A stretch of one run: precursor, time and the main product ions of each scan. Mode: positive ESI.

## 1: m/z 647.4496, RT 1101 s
171.176 413
214.136 999
225.093 396
297.135 446
402.393 446
443.286 380
464.218 446
557.470 446
637.282 413
645.483 743

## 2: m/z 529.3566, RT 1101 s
133.902 727
158.979 848
306.338 848
432.354 893
441.327 742
512.455 833
513.559 999
526.518 757
527.302 742
527.389 938

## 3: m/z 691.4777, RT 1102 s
96.088 239
113.096 263
137.108 239
217.107 295
371.157 239
412.234 271
551.505 999
689.462 323
689.517 291
689.753 243

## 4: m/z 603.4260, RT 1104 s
107.872 413
133.103 439
135.113 430
158.964 422
159.967 422
424.685 543
426.854 439
431.969 456
455.314 456
601.468 999

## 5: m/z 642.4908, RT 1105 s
178.123 728
212.949 685
217.109 714
295.195 885
392.907 671
416.263 699
432.308 728
575.036 699
640.270 813
642.483 999

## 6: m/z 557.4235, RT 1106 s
136.110 410
144.931 318
158.969 324
219.025 324
224.109 410
349.707 311
353.036 324
502.773 304
554.845 331
555.346 999

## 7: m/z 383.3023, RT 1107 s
111.077 487
189.118 391
198.023 391
207.094 391
227.969 461
299.934 417
339.157 400
339.348 400
381.252 678
381.334 999

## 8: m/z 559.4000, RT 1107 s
109.098 453
184.891 593
227.122 437
305.231 359
337.125 351
348.257 374
443.692 382
545.523 476
557.369 390
557.437 999

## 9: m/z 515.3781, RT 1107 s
149.026 205
172.112 189
217.105 193
227.014 201
385.239 201
395.222 201
473.041 185
480.578 222
512.813 222
513.413 999

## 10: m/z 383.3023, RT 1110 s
143.934 734
149.024 671
196.006 781
285.183 718
316.372 999
319.058 703
319.894 703
329.188 687
357.767 734
376.317 687

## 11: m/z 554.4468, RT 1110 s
133.085 999
177.133 481
191.179 453
192.909 453
257.241 500
399.066 472
440.675 472
537.434 944
538.440 629
552.353 472

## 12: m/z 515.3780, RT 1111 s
213.947 453
264.099 537
286.011 428
291.245 520
293.161 470
376.928 537
443.961 395
486.742 445
510.973 420
513.413 999

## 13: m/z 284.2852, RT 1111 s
47.077 999
102.089 660
129.985 696
185.791 767
222.951 624
223.148 785
243.150 678
250.124 963
282.086 767
282.196 696

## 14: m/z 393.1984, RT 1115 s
46.995 836
223.192 708
281.831 745
309.327 781
331.050 945
336.110 690
339.413 927
350.850 836
382.832 817
391.206 999

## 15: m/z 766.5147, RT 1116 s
120.966 999
145.998 604
164.008 917
383.317 828
409.231 604
442.238 612
455.275 716
625.465 626
625.510 739
626.521 642

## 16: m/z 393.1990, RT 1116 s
134.083 785
198.037 838
230.096 999
290.145 696
315.003 731
330.286 803
335.257 803
372.201 731
391.201 874
391.285 856

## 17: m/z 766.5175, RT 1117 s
109.068 248
164.006 999
170.999 216
197.979 216
383.308 308
455.271 304
603.530 420
604.543 332
625.510 256
626.515 348

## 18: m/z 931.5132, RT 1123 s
164.010 686
165.164 790
186.018 731
386.972 805
417.802 850
531.379 701
628.923 954
654.309 999
766.588 716
888.429 925

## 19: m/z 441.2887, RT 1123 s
165.948 753
242.031 768
257.717 738
298.340 799
303.134 845
371.155 784
421.359 861
435.376 815
438.246 784
439.335 999

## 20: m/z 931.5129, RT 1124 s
149.131 283
347.096 349
519.285 240
653.318 999
654.325 467
681.365 523
682.337 443
766.540 250
769.499 269
927.867 245

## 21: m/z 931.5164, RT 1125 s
127.038 141
210.993 152
359.743 155
469.287 144
653.311 999
654.307 320
681.339 445
682.346 258
769.490 381
849.948 149

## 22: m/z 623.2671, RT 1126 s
212.993 394
301.149 437
311.294 627
312.289 561
340.356 999
476.222 401
535.273 481
546.258 933
574.244 714
621.426 780

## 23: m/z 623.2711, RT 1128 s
173.074 578
229.158 454
311.300 736
340.360 690
545.263 999
546.264 762
573.251 565
605.276 572
619.424 493
621.446 526

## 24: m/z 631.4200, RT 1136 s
78.962 477
175.136 477
186.127 546
244.160 446
245.181 515
423.853 423
470.871 392
628.423 999
629.490 492
629.538 477

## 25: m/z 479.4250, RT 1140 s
267.158 167
396.085 176
425.330 158
441.305 519
459.404 170
461.424 999
462.435 370
475.730 158
477.323 328
477.402 182

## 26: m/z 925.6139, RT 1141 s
232.157 111
242.136 105
272.984 109
275.274 105
351.358 103
788.523 141
858.541 105
922.011 999
923.012 286
924.026 185

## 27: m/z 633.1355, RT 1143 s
109.100 211
170.897 180
215.145 187
253.136 211
447.111 183
463.483 191
577.376 195
630.593 180
631.437 999
631.575 180

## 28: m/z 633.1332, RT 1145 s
173.077 443
208.043 299
226.065 390
269.891 310
362.924 497
447.777 315
536.079 342
613.268 315
631.293 347
631.439 999

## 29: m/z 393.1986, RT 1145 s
139.994 475
240.905 547
327.925 464
331.177 500
353.851 689
363.440 475
364.747 523
371.341 523
372.201 452
391.185 999

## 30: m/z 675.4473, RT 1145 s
216.048 678
237.194 535
272.970 535
273.197 535
285.069 559
318.293 618
540.854 618
604.525 559
657.676 654
673.471 999

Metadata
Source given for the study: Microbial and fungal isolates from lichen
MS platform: maXis
Material: agar culture extract
Dataset: Lichen isolates
